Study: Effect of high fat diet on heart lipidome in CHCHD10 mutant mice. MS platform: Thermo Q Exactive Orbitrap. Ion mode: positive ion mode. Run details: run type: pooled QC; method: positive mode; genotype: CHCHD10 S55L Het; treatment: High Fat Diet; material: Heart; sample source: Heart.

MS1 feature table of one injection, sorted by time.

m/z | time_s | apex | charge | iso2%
908.7036 | 1318 | 5.3e5 | - | -
572.5761 | 1318 | 3.8e5 | - | -
782.6304 | 1318 | 3.7e5 | - | -
648.5915 | 1319 | 3.2e6 | 1 | 13
929.7626 | 1319 | 8.7e5 | - | -
654.5669 | 1320 | 7.2e6 | - | -
818.7174 | 1320 | 4.2e6 | 1 | -
902.7428 | 1320 | 2.3e6 | 1 | -
628.5515 | 1320 | 1.9e6 | - | -
678.6502 | 1320 | 9.2e5 | 1 | -
808.6485 | 1320 | 7.0e5 | - | -
632.6321 | 1320 | 6.8e5 | - | -
828.6467 | 1320 | 6.1e5 | - | -
659.5237 | 1320 | 5.2e5 | 1 | -
950.7988 | 1320 | 4.0e5 | - | -
933.7155 | 1320 | 4.0e5 | - | -
550.6279 | 1320 | 4.0e5 | - | -
794.6848 | 1322 | 3.2e6 | 1 | 17
666.6852 | 1322 | 2.6e6 | 1 | 13
652.6723 | 1322 | 1.5e6 | 1 | -
851.6965 | 1322 | 1.1e6 | 1 | -
651.6495 | 1322 | 9.5e5 | - | -
782.6851 | 1322 | 9.3e5 | 1 | -
850.6523 | 1322 | 8.6e5 | 1 | -
907.6996 | 1322 | 7.6e5 | - | -
361.2730 | 1322 | 7.3e5 | - | -
637.6330 | 1322 | 5.9e5 | - | -
638.6576 | 1322 | 4.6e5 | - | -
598.5903 | 1322 | 3.6e5 | 1 | -
928.7593 | 1323 | 1.4e6 | - | -
856.7132 | 1323 | 7.6e5 | 1 | -
387.2886 | 1323 | 7.3e5 | - | -
310.3099 | 1323 | 3.7e5 | - | -
685.5371 | 1324 | 2.0e6 | 1 | 102
701.5102 | 1324 | 8.3e5 | - | -
764.6744 | 1324 | 4.0e5 | - | -
661.9512 | 1324 | 3.8e5 | - | -
722.6296 | 1324 | 3.8e5 | - | -
804.6823 | 1326 | 3.7e6 | 1 | -
1028.7877 | 1326 | 3.3e6 | 1 | 34
906.2572 | 1326 | 2.1e6 | 1 | 67
711.5523 | 1326 | 1.8e6 | 1 | -
1033.7430 | 1326 | 1.3e6 | 1 | 23
575.5032 | 1326 | 9.3e5 | 1 | -
601.5179 | 1326 | 7.7e5 | 1 | -
727.5256 | 1326 | 7.3e5 | - | -
885.7120 | 1326 | 7.2e5 | 1 | -
1142.8190 | 1326 | 4.9e5 | 1 | -
742.6334 | 1326 | 4.7e5 | 1 | -
880.7140 | 1326 | 4.6e5 | 1 | -
750.6583 | 1326 | 4.6e5 | - | -
790.6877 | 1326 | 4.2e5 | - | -
407.3146 | 1326 | 3.6e5 | - | -
787.6668 | 1327 | 7.4e6 | 1 | 16
810.5991 | 1327 | 6.5e6 | 1 | -
834.5987 | 1327 | 5.3e6 | 1 | -
814.6297 | 1327 | 4.1e6 | 1 | -
768.5524 | 1327 | 3.4e6 | 1 | -
814.6867 | 1327 | 3.1e6 | - | -
806.5683 | 1327 | 2.5e6 | 1 | -
744.5522 | 1327 | 2.5e6 | 1 | -
838.6244 | 1327 | 1.6e6 | - | -
762.5977 | 1327 | 1.6e6 | - | -
782.5682 | 1327 | 1.5e6 | 1 | -
784.5838 | 1327 | 1.5e6 | 1 | -
794.5668 | 1327 | 1.5e6 | - | -
746.5660 | 1327 | 1.5e6 | - | -
732.6136 | 1327 | 1.4e6 | 1 | 23
761.5868 | 1327 | 1.2e6 | - | -
780.5880 | 1327 | 1.2e6 | - | -
734.5685 | 1327 | 1.1e6 | - | -
752.5575 | 1327 | 1.1e6 | - | -
759.5716 | 1327 | 1.0e6 | - | -
774.3550 | 1327 | 1.0e6 | 1 | -
748.5259 | 1327 | 9.4e5 | - | -
776.5576 | 1327 | 9.3e5 | - | -
550.5554 | 1327 | 8.4e5 | 1 | -
774.5400 | 1327 | 6.7e5 | - | -
809.5854 | 1327 | 6.5e5 | - | -
766.5358 | 1327 | 6.4e5 | - | -
832.5809 | 1327 | 5.4e5 | - | -
758.3814 | 1327 | 4.7e5 | - | -
619.5263 | 1328 | 8.1e6 | 1 | 10
631.5651 | 1328 | 7.8e6 | 1 | 10
661.5155 | 1328 | 5.9e6 | 1 | 13
367.3199 | 1328 | 4.5e6 | 1 | -
1054.8033 | 1328 | 2.0e6 | 1 | 38
649.5745 | 1328 | 1.7e6 | 1 | -
911.7279 | 1328 | 1.7e6 | 1 | 27
635.4999 | 1328 | 1.3e6 | 1 | -
597.5441 | 1328 | 9.8e5 | 1 | -
1059.7578 | 1328 | 8.4e5 | 1 | -
730.5174 | 1328 | 7.7e5 | 1 | -
790.5343 | 1328 | 4.2e5 | - | -
829.6515 | 1328 | 4.1e5 | - | -
927.7038 | 1328 | 3.4e5 | - | -
313.2729 | 1330 | 6.7e6 | 1 | -
623.5601 | 1330 | 6.4e6 | 1 | 10
674.6059 | 1330 | 3.6e6 | 1 | -
753.4269 | 1330 | 2.9e6 | 1 | -
